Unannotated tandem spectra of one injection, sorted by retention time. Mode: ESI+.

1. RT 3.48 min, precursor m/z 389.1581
95.0481  382, 127.0157  382, 133.1002  312, 147.0839  340, 149.0255  1000, 149.0894  264, 172.0899  347, 182.0860  375, 192.0776  326, 201.1191  403, 217.0877  271, 234.9351  264, 299.0845  389, 332.1292  319, 334.2084  299, 336.2284  333, 351.1125  285, 353.2016  340, 369.2683  417, 371.1613  333, 371.1976  368, 373.1996  278

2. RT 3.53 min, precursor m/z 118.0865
100.0385  249, 113.9628  242, 118.0880  1000

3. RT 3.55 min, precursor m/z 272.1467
83.0853  174, 105.0316  233, 123.1164  137, 139.0713  177, 144.1072  161, 149.0593  1000, 149.1404  40, 149.1598  34, 150.0607  130, 169.0884  112, 169.1582  214, 175.1493  155, 181.0974  186, 183.0986  149, 212.1283  196, 221.1958  143, 223.9005  81, 237.1595  168, 254.2666  186, 255.1232  332, 255.2344  99, 255.2566  115

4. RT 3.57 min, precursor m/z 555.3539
89.0592  565, 133.0898  600, 153.0599  478, 221.1346  496, 251.0878  583, 251.1256  487, 291.1515  504, 333.1445  443, 337.1148  530, 372.2517  548, 398.2383  452, 417.4471  461, 472.9164  522, 480.1244  469, 501.1937  539, 517.3055  513, 525.3433  469, 546.8454  530, 547.3516  783, 547.3884  461, 553.2908  530, 555.3518  1000

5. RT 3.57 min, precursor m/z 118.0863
96.0294  268, 118.0870  1000

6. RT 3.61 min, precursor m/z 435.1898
93.0432  91, 97.0626  94, 107.0488  231, 121.0412  362, 133.0632  148, 163.1164  100, 181.0466  113, 190.1236  146, 210.1409  98, 219.0986  100, 225.0948  91, 264.1656  96, 274.0858  94, 329.2155  111, 382.8349  152, 415.2929  107, 417.1790  233, 417.2154  100, 418.1910  157, 419.1767  94, 433.2597  146, 435.1887  1000

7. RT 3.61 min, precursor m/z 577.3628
89.0656  489, 133.0875  353, 137.0578  396, 175.1019  460, 187.1122  460, 191.0622  583, 193.0686  468, 207.1002  374, 237.0719  388, 317.7070  360, 383.7417  360, 384.1507  554, 406.2519  446, 423.2957  460, 443.0968  396, 463.1965  367, 538.8221  410, 546.8394  468, 555.5202  353, 563.2657  576, 568.2051  367, 577.3597  1000

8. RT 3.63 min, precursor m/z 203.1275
93.0681  119, 121.0998  221, 125.0051  157, 139.1132  157, 140.1134  134, 146.0755  131, 149.0918  122, 162.0737  224, 167.1449  195, 183.9847  151, 184.1222  169, 185.0189  172, 185.1217  326, 187.1317  154, 188.1007  44, 203.1253  1000

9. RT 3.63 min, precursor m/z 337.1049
101.0615  384, 169.0445  113, 191.1090  1000, 195.1035  414, 199.1112  271, 258.7942  459, 269.1910  504, 279.0980  241, 279.1544  376, 279.9488  248, 303.2069  248, 319.1651  256, 319.2752  316, 320.2883  278, 333.3512  173, 335.1804  504, 337.1085  978

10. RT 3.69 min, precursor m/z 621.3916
102.0669  253, 133.0876  201, 167.0294  204, 167.0705  212, 191.0734  219, 207.1089  178, 221.1428  264, 237.0716  182, 247.0408  212, 271.9281  208, 323.0518  223, 369.0562  190, 541.0630  171, 559.2943  234, 591.1982  190, 601.1437  190, 602.1628  182, 606.3409  182, 612.8869  197, 618.2596  1000, 618.7443  178, 619.2668  368

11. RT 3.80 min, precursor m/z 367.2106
133.1001  256, 147.9966  542, 153.0918  357, 157.1024  419, 185.0757  302, 214.0784  341, 221.1012  465, 223.0950  450, 239.0174  357, 247.0562  403, 305.2214  295, 309.1690  279, 330.1540  318, 347.1815  419, 348.0720  457, 348.1091  504, 349.1819  310, 353.1044  364, 357.1090  457, 365.1491  287, 365.1973  651, 367.2144  1000

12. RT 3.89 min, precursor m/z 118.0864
118.0328  150, 118.0865  1000

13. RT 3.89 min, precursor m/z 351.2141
83.0491  242, 101.0592  274, 126.9104  287, 153.0894  395, 189.0452  248, 189.1874  318, 203.0011  350, 225.1724  248, 235.0570  287, 236.8831  376, 243.1194  452, 249.1417  242, 291.9933  306, 295.0244  268, 297.9751  261, 310.0401  280, 315.1814  318, 325.9307  312, 335.2122  261, 336.0972  427, 349.2011  490, 351.2115  1000

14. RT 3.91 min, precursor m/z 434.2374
89.0581  662, 123.0458  757, 133.0864  622, 147.0766  527, 157.0999  1000, 158.0956  771, 213.1104  824, 220.0236  581, 221.1544  635, 234.1496  729, 258.1134  595, 276.1367  662, 284.1219  743, 298.9194  676, 299.0500  554, 305.8850  527, 342.8842  554, 379.2803  567, 397.2231  757, 401.2030  703, 416.1766  662, 434.2396  554

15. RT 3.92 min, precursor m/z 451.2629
125.0962  462, 153.1188  350, 164.0852  350, 173.1241  306, 181.0466  344, 208.1313  319, 214.1132  306, 231.1236  356, 251.1301  306, 263.1392  406, 281.1141  419, 285.1314  312, 289.1433  331, 290.1007  513, 372.1096  363, 379.1681  306, 389.2013  306, 403.1884  363, 407.0095  438, 417.2642  350, 443.2056  344, 451.2616  1000

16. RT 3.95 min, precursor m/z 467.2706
95.0520  335, 123.0392  244, 135.0753  295, 139.0456  352, 140.0671  580, 165.0927  278, 165.1234  244, 211.1288  284, 215.0335  267, 245.1913  347, 256.1086  278, 266.2215  386, 329.2481  250, 351.2281  250, 432.2261  347, 435.2816  261, 447.3420  301, 450.2563  273, 453.2732  256, 465.1927  301, 465.2484  517, 467.2728  1000

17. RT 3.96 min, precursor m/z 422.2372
77.0073  472, 97.1018  340, 123.0771  431, 138.1025  403, 140.0742  521, 141.0877  368, 157.0850  375, 189.1108  333, 200.0943  354, 209.0789  479, 213.1196  347, 214.1133  396, 217.1053  681, 217.1397  431, 227.1373  417, 231.1275  576, 235.1302  653, 246.1356  438, 315.1116  333, 378.2707  396, 387.2046  1000, 387.2821  403

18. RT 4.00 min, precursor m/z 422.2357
97.1077  280, 123.0833  248, 123.1230  300, 124.0467  220, 153.0917  256, 158.9616  248, 163.1469  256, 177.1094  260, 193.0513  200, 199.0987  284, 231.1205  240, 243.1564  208, 300.2027  252, 332.2232  208, 337.2059  228, 369.1970  236, 380.1169  216, 381.2340  232, 385.2195  500, 385.2580  228, 387.2012  1000, 403.2562  216

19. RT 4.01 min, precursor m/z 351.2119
137.0578  579, 151.0937  430, 152.0972  463, 183.0959  347, 189.0916  240, 205.1223  455, 209.1190  496, 219.0515  298, 222.9465  215, 233.1073  488, 234.1617  281, 243.0325  455, 275.1663  388, 276.1631  570, 283.1776  223, 291.1072  355, 307.0891  521, 315.2173  397, 349.1631  364, 349.2077  430, 349.2486  405, 351.2085  1000

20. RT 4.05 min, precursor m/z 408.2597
107.9701  365, 149.0943  314, 192.0666  343, 203.1343  489, 208.0684  328, 212.9833  460, 215.0860  460, 217.1434  1000, 231.1279  387, 240.1224  336, 243.9074  365, 248.1324  336, 259.2294  431, 271.1647  328, 293.1494  328, 309.1062  343, 326.4047  365, 367.1871  328, 373.2573  350, 375.2117  365, 377.2314  445, 406.2922  328

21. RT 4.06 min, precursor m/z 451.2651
91.0597  182, 111.0405  248, 141.0972  186, 227.9012  194, 229.1454  223, 231.0602  244, 252.1726  182, 255.1678  203, 291.1312  169, 318.1822  207, 335.1905  198, 346.9715  165, 379.2883  194, 387.0553  182, 408.3102  194, 415.2392  227, 417.1588  236, 422.8953  293, 432.2385  211, 433.2707  194, 449.2494  256, 451.2614  1000

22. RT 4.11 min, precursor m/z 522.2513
101.0632  639, 102.0689  538, 163.1115  479, 167.0705  437, 180.1411  437, 189.1191  428, 191.0761  597, 191.0954  487, 203.0919  1000, 213.1168  504, 214.1134  513, 217.1054  529, 233.1257  437, 245.1447  437, 298.1399  479, 325.0952  504, 349.2044  479, 377.1852  504, 417.1792  529, 451.3538  504, 498.4856  471, 518.9998  504

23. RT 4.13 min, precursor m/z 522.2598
102.0528  464, 123.0525  557, 147.0816  564, 157.0850  407, 193.0818  400, 213.1197  436, 217.0438  400, 231.1025  428, 235.0906  393, 271.1058  379, 288.2147  536, 290.2127  393, 311.1928  379, 318.1361  414, 325.1428  1000, 326.1654  464, 360.7171  421, 403.7477  386, 487.1938  400, 487.2280  393, 507.5109  500, 508.0037  393

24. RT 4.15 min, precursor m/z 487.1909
137.0626  486, 148.0790  523, 153.0943  395, 155.1031  477, 169.0911  542, 173.0667  477, 177.1202  468, 178.0606  413, 180.0824  404, 226.1490  459, 227.0618  569, 259.0823  495, 300.9440  523, 325.1392  1000, 326.1383  431, 326.7640  504, 367.2633  569, 383.2087  560, 388.8565  459, 435.2692  578, 447.2370  413, 478.3359  459

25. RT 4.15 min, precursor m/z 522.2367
199.1422  464, 206.1630  509, 217.0849  428, 227.1217  455, 233.1257  536, 234.1406  500, 267.1207  455, 278.1868  982, 294.1613  411, 311.0947  625, 316.2067  438, 321.1643  447, 325.1428  1000, 326.1457  554, 350.2006  473, 361.2006  438, 381.1800  428, 401.2352  581, 431.1894  428, 485.1579  411, 507.5012  562, 520.2993  919

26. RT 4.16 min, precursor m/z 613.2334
114.0902  478, 149.0894  539, 153.0894  487, 174.1196  522, 207.0975  548, 221.0836  487, 221.1309  513, 265.0810  504, 277.7878  705, 278.1922  1000, 307.1556  487, 308.1040  617, 335.0923  478, 342.8587  469, 348.3134  478, 359.1369  548, 393.1136  478, 435.2236  530, 435.2526  452, 449.9822  487, 475.1196  443, 578.7263  469

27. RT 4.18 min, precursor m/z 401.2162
109.1008  395, 121.0999  731, 141.0854  630, 157.0851  555, 195.1092  521, 197.1180  647, 199.0889  353, 213.1110  513, 225.1457  361, 238.1332  378, 240.9145  378, 279.0981  420, 279.1247  395, 283.1512  370, 287.1594  344, 340.9987  412, 347.1864  328, 352.1639  319, 355.1173  403, 365.1976  344, 380.7222  706, 401.2222  1000

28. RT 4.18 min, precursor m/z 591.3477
91.0540  149, 95.8717  160, 134.0928  143, 151.0938  146, 179.1499  174, 191.0871  151, 221.1339  162, 227.1217  248, 233.1343  242, 255.1234  151, 266.9031  215, 269.1716  149, 278.1877  1000, 279.1928  218, 281.1291  151, 292.1531  149, 300.1927  196, 426.9440  146, 434.6888  201, 519.2943  146, 537.3193  174, 585.0417  149

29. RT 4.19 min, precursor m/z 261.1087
93.0739  1000, 106.0494  575, 153.0230  202, 179.1020  383, 185.9991  521, 220.1092  617, 227.1695  383, 242.1688  372

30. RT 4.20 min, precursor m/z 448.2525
119.0848  323, 125.0985  305, 126.0988  348, 153.8651  348, 155.0708  695, 179.1046  335, 183.1014  329, 209.1623  372, 217.1106  366, 227.1299  305, 261.1598  457, 325.0233  366, 328.1453  335, 378.9360  402, 390.1079  348, 393.2318  335, 413.2279  408, 415.2386  378, 417.2481  317, 431.2512  323, 433.2065  1000, 434.2160  329

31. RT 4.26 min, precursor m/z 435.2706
93.0816  539, 95.0481  1000, 114.0902  410, 125.0940  581, 166.0955  487, 177.1069  376, 197.0604  650, 205.0854  385, 210.1265  427, 239.1158  402, 250.0587  376, 258.1487  504, 267.1109  385, 273.0798  410, 287.1674  624, 321.1108  436, 343.7537  444, 363.1792  385, 365.2050  530, 401.2510  385, 417.1669  427, 418.2191  385

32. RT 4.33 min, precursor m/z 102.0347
82.5390  550, 88.0237  1000, 90.5264  985, 99.5282  489

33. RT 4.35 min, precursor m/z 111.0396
79.0177  1000, 87.0046  396, 88.0247  1000, 89.1031  90, 96.0060  299, 97.0303  424, 99.0131  438, 102.0307  257, 108.0155  417

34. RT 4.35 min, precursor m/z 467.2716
121.0429  1000, 185.1297  400, 193.1286  415, 207.1688  437, 211.1349  385, 227.1035  400, 237.1616  415, 270.2226  415, 274.0957  415, 277.8539  385, 297.2136  452, 298.1603  474, 305.1310  407, 311.2172  459, 364.1685  370, 376.2242  452, 429.2512  393, 430.2526  400, 447.7497  400, 449.2653  556, 465.2312  607, 465.2764  422

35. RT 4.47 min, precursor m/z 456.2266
91.0540  233, 211.1248  258, 237.0912  171, 239.0912  329, 241.1181  246, 245.1134  200, 291.1277  217, 315.1081  175, 317.1900  196, 319.1651  200, 331.2133  204, 339.2095  183, 358.2896  196, 377.1618  217, 394.2810  196, 401.1832  213, 402.2431  246, 403.2524  208, 422.7684  171, 436.2733  258, 453.7980  183, 456.2292  1000

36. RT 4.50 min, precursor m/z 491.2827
121.0604  77, 121.0976  76, 159.1120  95, 175.1071  100, 189.1080  100, 213.1253  95, 229.1241  79, 233.0739  93, 261.0729  114, 283.1476  109, 319.1401  81, 345.1924  82, 378.9938  108, 389.1895  100, 434.2947  74, 436.4807  79, 448.8651  89, 453.2390  82, 471.2446  95, 488.3086  100, 489.2096  122, 491.2810  1000

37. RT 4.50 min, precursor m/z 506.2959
109.0655  653, 167.1063  680, 171.1080  946, 181.1268  653, 182.0966  1000, 191.1062  800, 210.0746  747, 227.1304  693, 245.1351  627, 246.1384  933, 281.0541  680, 291.1920  946, 302.1692  653, 305.1345  653, 330.1070  733, 375.2068  680, 408.1131  813, 431.1767  640, 442.1975  627, 445.0531  960, 504.2644  666, 504.3001  880

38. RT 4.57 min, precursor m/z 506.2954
85.0667  658, 121.0977  402, 165.1259  419, 171.1107  410, 181.1296  598, 191.1118  496, 199.1309  453, 213.1312  718, 227.1343  1000, 287.1693  556, 301.1543  530, 321.9270  427, 350.2638  393, 378.1044  444, 378.9089  393, 391.2081  444, 399.7154  444, 471.2233  598, 471.2614  436, 473.2969  393, 475.2971  453, 503.3009  402

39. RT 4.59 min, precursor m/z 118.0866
96.0099  142, 118.0872  1000

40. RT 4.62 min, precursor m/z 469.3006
110.0665  385, 123.0414  513, 124.9251  436, 139.1135  479, 140.0718  419, 147.1201  385, 161.1296  487, 185.1136  393, 215.1196  419, 229.2206  461, 253.1363  453, 303.2257  1000, 309.2041  453, 333.1300  436, 389.0878  513, 419.2199  410, 439.2098  453, 451.2809  752, 452.2960  444, 453.2859  863, 457.0138  427, 467.2259  727

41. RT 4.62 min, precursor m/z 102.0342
79.0177  1000, 99.5272  404

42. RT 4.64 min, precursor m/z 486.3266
127.0763  460, 131.0716  1000, 133.0979  504, 149.0822  451, 185.0136  531, 209.1365  487, 229.1834  788, 230.1818  584, 245.0638  469, 282.0984  469, 297.2070  442, 303.2224  504, 341.9649  620, 349.2007  531, 359.2401  611, 384.1472  434, 451.2801  770, 452.2950  451, 452.9940  513, 463.0600  593, 469.2931  672, 470.3021  496

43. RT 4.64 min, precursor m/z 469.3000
101.0672  389, 119.0675  435, 129.0531  435, 137.0975  641, 155.1427  488, 181.0842  450, 187.0961  374, 189.1137  542, 213.0501  382, 229.1815  1000, 230.1878  450, 249.1324  427, 269.0248  458, 291.1211  404, 303.2194  992, 306.0696  412, 373.1921  404, 422.8218  382, 428.9138  458, 431.2555  374, 451.2862  504, 451.3134  588

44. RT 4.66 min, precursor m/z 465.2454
99.0449  427, 110.1040  464, 133.0650  937, 175.0914  536, 181.1296  455, 183.0987  573, 203.1258  527, 204.1328  536, 213.1080  482, 229.1833  509, 233.1135  491, 245.1430  555, 247.0969  545, 259.1526  446, 279.1212  464, 280.0952  545, 300.1340  491, 303.2169  455, 347.0418  563, 451.2849  609, 457.8428  464, 465.2479  1000

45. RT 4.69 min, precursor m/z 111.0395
87.0028  331, 90.0061  241, 97.0304  1000, 99.0153  436

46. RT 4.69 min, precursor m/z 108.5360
89.5108  271, 97.0098  459, 98.0306  45, 98.5115  1000, 99.4172  173, 99.5957  301

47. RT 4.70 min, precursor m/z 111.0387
87.0028  613, 88.0258  1000, 97.0333  726

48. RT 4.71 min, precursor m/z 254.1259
111.0845  704, 149.0118  296, 168.0548  565, 170.0489  509, 179.1047  398, 204.9717  56, 213.1285  454, 219.1224  546, 223.0507  713, 224.0345  481, 237.0669  380, 239.1467  315, 245.1260  435, 254.1281  1000

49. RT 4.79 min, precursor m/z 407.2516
96.9217  554, 113.0584  402, 114.9411  500, 115.9535  402, 139.0489  1000, 143.1042  544, 149.1355  527, 167.1115  643, 168.1127  455, 173.1293  527, 189.1108  402, 211.1334  473, 217.1023  411, 225.0293  509, 234.2257  420, 259.2069  438, 284.8361  509, 293.1970  402, 339.2058  464, 405.2189  598, 405.3149  500, 407.2530  902

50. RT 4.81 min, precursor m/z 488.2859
103.0412  251, 129.0897  228, 211.0698  346, 227.1257  1000, 245.1345  275, 245.2378  228, 251.1601  299, 293.1458  256, 316.0049  327, 317.1261  251, 321.2317  265, 387.8494  232, 390.7008  237, 409.3188  228, 414.0744  242, 434.7712  256, 435.2356  242, 435.3257  460, 450.8551  261, 453.3185  270, 453.3448  313, 469.1711  228

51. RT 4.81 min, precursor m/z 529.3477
99.0409  168, 131.0690  191, 141.0900  158, 165.0900  185, 169.0961  172, 223.1336  168, 229.1693  201, 291.1831  178, 296.9532  185, 301.1852  238, 313.2228  195, 343.0278  178, 363.0842  185, 396.2846  172, 403.2043  158, 444.2315  168, 477.3143  205, 491.4149  182, 509.2810  175, 510.2640  188, 513.2991  185, 529.3554  1000

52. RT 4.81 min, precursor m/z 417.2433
153.0868  246, 153.1212  293, 167.1115  283, 171.1444  246, 199.1336  283, 201.1613  262, 211.1275  199, 219.1055  387, 227.0555  194, 229.1392  215, 295.2223  325, 301.2886  194, 349.2226  298, 365.2770  251, 378.7810  209, 380.2526  225, 399.2246  251, 399.2661  236, 400.2479  209, 401.0039  183, 415.2078  251, 417.2481  1000

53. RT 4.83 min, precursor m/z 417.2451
114.0540  96, 149.0966  111, 181.0519  195, 186.1047  162, 189.1162  152, 192.0830  142, 199.1392  122, 212.9947  134, 217.1462  111, 227.1334  127, 228.1112  129, 238.2219  129, 240.2297  124, 275.1597  106, 288.8864  127, 303.1618  111, 314.1277  96, 323.1157  147, 335.2375  109, 383.2278  157, 401.2706  109, 417.2458  1000

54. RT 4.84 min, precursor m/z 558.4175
109.0779  244, 117.0916  267, 133.1070  332, 189.1080  235, 227.1217  244, 233.1749  627, 247.1686  263, 266.0040  313, 307.9886  221, 326.9002  290, 342.1998  235, 356.1778  263, 373.0919  226, 373.1825  226, 377.2852  249, 386.7226  258, 389.0959  235, 414.2321  244, 496.3009  217, 525.2679  272, 541.3942  277, 558.4219  1000

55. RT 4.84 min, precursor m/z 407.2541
101.0651  661, 125.0295  395, 139.0478  355, 159.0769  419, 161.0563  427, 205.0397  476, 221.1514  427, 223.0474  331, 223.1514  508, 244.1929  581, 245.1382  823, 278.1521  589, 285.9207  387, 318.8880  355, 373.2032  331, 375.0951  452, 375.2106  395, 389.2404  403, 392.2426  323, 405.1867  508, 405.2627  403, 407.2506  1000

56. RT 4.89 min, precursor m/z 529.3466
125.0585  396, 133.0910  396, 141.1089  381, 167.0756  455, 173.0771  470, 202.1325  381, 221.1160  448, 241.1119  396, 245.9608  440, 263.1780  381, 286.2033  396, 295.1917  381, 393.1253  388, 393.2002  396, 429.0907  455, 435.1032  388, 455.2560  537, 513.2955  396, 518.9996  440, 525.2819  396, 527.3301  597, 529.3539  1000

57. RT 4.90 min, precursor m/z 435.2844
97.0999  102, 125.0985  94, 127.1099  135, 133.1048  111, 139.0486  148, 140.0695  101, 201.1530  102, 243.1009  97, 250.8673  87, 273.2014  89, 278.0993  102, 297.8722  90, 300.9129  101, 343.9528  95, 357.2557  92, 361.2043  90, 373.8183  95, 401.2232  90, 404.7509  95, 424.2781  89, 433.2599  90, 435.2839  1000

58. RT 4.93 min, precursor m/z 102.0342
88.0211  939, 97.0289  1000, 100.0346  168

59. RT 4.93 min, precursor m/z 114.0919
114.0915  1000, 114.1327  71, 114.4515  85

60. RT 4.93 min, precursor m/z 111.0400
87.0046  1000, 98.0287  284, 99.0124  522

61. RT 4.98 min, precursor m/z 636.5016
149.0142  103, 190.9854  99, 198.1951  134, 206.0517  128, 229.0972  105, 229.1770  119, 233.0983  130, 235.2460  105, 280.2623  408, 298.2779  312, 303.2133  103, 316.2840  1000, 317.1688  134, 317.2868  240, 319.1403  99, 344.2139  97, 421.2697  103, 433.7234  105, 485.6548  135, 603.3925  101, 619.3622  121, 632.5621  116

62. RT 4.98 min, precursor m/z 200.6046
95.0849  385, 103.0231  394, 112.0251  615, 131.0021  541, 138.1048  566, 149.0093  353, 160.9731  344, 175.0204  221, 180.0877  426, 181.1269  230, 189.0972  689, 198.1013  1000

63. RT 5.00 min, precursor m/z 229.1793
100.1400  172, 103.0796  187, 137.1277  261, 193.1287  251, 229.1772  1000

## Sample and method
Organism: Homo sapiens
MS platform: maXis
Sample: treatment: common beauty products applied; clinical group: healthy; time: week 5.5; method: C18 positive ESI, maXis Q-TOF; material: skin swab, Arm
Study: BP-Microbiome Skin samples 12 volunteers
